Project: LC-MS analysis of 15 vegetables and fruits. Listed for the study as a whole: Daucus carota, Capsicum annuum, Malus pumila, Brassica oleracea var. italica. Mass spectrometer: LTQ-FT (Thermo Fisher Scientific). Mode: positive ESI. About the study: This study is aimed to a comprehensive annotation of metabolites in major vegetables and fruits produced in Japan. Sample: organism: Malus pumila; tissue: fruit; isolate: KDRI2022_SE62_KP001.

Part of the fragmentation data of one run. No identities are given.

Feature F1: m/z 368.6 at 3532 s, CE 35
123.0	58;
169.0	559;
180.9	80;
191.0	58;
197.0	48;
209.1	69;
223.1	499;
241.1	65;
249.0	63;
251.2	113;
255.1	71;
257.1	63;
261.0	49;
264.5	72;
267.1	58;
268.0	47;
277.9	113;
278.8	116;
281.1	79;
295.3	54;
306.3	115;
308.5	54;
309.3	169;
310.4	161;
311.2	245;
312.7	71;
323.2	80;
324.0	199;
327.1	215;
332.1	72;
333.0	81;
337.3	57;
338.8	57;
350.2	551;
351.2	999;
352.4	45

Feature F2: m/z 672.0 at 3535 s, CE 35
237.2	171;
279.0	599;
335.4	336;
353.5	270;
354.3	593;
355.4	270;
375.2	214;
394.9	717;
450.4	208;
451.4	194;
489.3	597;
505.9	180;
512.6	385;
536.4	157;
537.4	450;
553.9	585;
556.3	213;
567.4	999;
571.2	627;
582.3	260;
584.0	201;
590.2	858;
593.2	372;
598.6	324;
599.9	169;
604.5	592;
612.1	751;
613.2	244;
623.5	297;
625.7	190;
628.4	235;
635.6	301;
644.3	199;
653.4	714;
654.2	890;
670.3	435

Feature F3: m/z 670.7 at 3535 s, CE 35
307.2	469;
328.5	202;
351.2	343;
383.5	371;
399.3	237;
400.0	290;
431.4	262;
435.0	464;
447.8	192;
449.5	222;
450.2	360;
456.2	199;
481.5	759;
482.4	256;
490.2	280;
500.3	525;
511.0	367;
516.4	180;
531.6	244;
539.6	351;
566.0	455;
569.1	383;
570.3	617;
578.5	558;
580.3	557;
582.5	191;
603.1	999;
610.6	255;
624.3	600;
638.1	292;
643.3	260;
651.6	589;
652.7	917;
653.7	223;
662.1	638;
670.6	586

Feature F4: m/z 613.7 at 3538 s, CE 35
207.0	416;
209.6	198;
296.2	368;
306.4	333;
307.5	241;
339.3	359;
347.4	246;
381.2	368;
387.4	208;
399.3	448;
423.4	340;
433.2	653;
439.3	444;
453.1	948;
455.1	686;
466.1	403;
470.5	402;
483.5	215;
500.3	572;
509.6	220;
511.4	268;
512.8	312;
538.5	231;
541.4	676;
554.4	343;
555.2	425;
556.0	263;
568.4	339;
571.1	263;
575.2	296;
577.1	308;
582.5	258;
585.5	717;
594.9	999;
595.5	241;
596.9	767

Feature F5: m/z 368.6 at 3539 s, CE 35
123.1	40;
133.2	39;
169.0	999;
201.0	61;
223.1	928;
225.1	109;
235.1	49;
239.1	41;
241.2	141;
254.0	39;
260.8	44;
266.4	51;
276.6	44;
277.9	135;
278.9	96;
280.3	110;
281.3	84;
284.4	41;
295.2	141;
296.3	55;
307.4	60;
308.3	143;
309.2	249;
310.1	121;
311.2	190;
321.1	39;
322.0	72;
324.1	430;
325.2	74;
327.1	310;
332.1	76;
333.2	138;
341.0	48;
350.2	831;
351.3	929;
359.7	71

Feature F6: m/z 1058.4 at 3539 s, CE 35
649.3	29;
734.3	369;
896.3	999;
897.0	54;
985.9	30;
1012.4	29

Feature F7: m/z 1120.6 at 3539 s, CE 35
778.1	999;
878.5	462;
889.8	413;
989.9	283;
990.5	389;
1044.4	872;
1047.9	517

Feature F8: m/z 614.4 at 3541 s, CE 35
195.2	317;
281.3	156;
306.4	203;
307.3	116;
310.5	162;
320.9	232;
365.6	141;
369.0	700;
383.5	130;
385.2	538;
410.2	311;
423.3	146;
434.1	525;
452.0	215;
454.5	228;
466.2	179;
467.0	171;
474.6	92;
477.4	176;
500.5	492;
510.6	295;
527.4	339;
533.5	351;
541.2	193;
542.6	101;
549.3	354;
554.7	223;
555.7	143;
559.9	149;
567.8	147;
569.2	165;
579.5	568;
584.0	110;
585.0	170;
596.0	999;
597.5	318

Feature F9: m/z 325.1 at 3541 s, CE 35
212.0	30;
268.1	999;
269.2	179;
289.0	50;
290.3	25;
307.2	41

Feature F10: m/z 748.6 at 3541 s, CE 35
255.1	125;
283.0	227;
300.0	235;
356.1	209;
430.3	280;
465.3	87;
475.0	204;
565.8	210;
567.1	272;
593.9	908;
594.5	293;
602.5	190;
612.8	155;
661.7	136;
674.3	165;
683.1	214;
688.9	443;
709.9	361;
712.7	128;
727.0	511;
730.0	999;
730.8	673;
731.6	593;
736.8	422;
740.8	829

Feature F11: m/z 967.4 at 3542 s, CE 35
499.5	724;
508.4	492;
696.3	177;
725.2	815;
835.2	739;
902.0	999;
922.4	635;
944.4	875;
949.0	754

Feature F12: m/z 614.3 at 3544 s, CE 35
179.1	100;
238.1	240;
247.9	322;
325.0	148;
329.1	103;
342.3	157;
349.4	104;
373.2	142;
378.0	106;
380.2	105;
388.0	128;
398.2	196;
403.0	236;
431.1	152;
432.1	218;
434.1	123;
470.0	195;
474.5	282;
488.1	221;
507.9	111;
510.3	117;
513.6	102;
517.0	261;
521.8	359;
553.3	127;
554.9	118;
567.9	100;
576.5	116;
577.1	143;
578.3	141;
584.9	119;
595.4	145;
596.3	999;
597.0	107;
599.7	164;
605.3	184
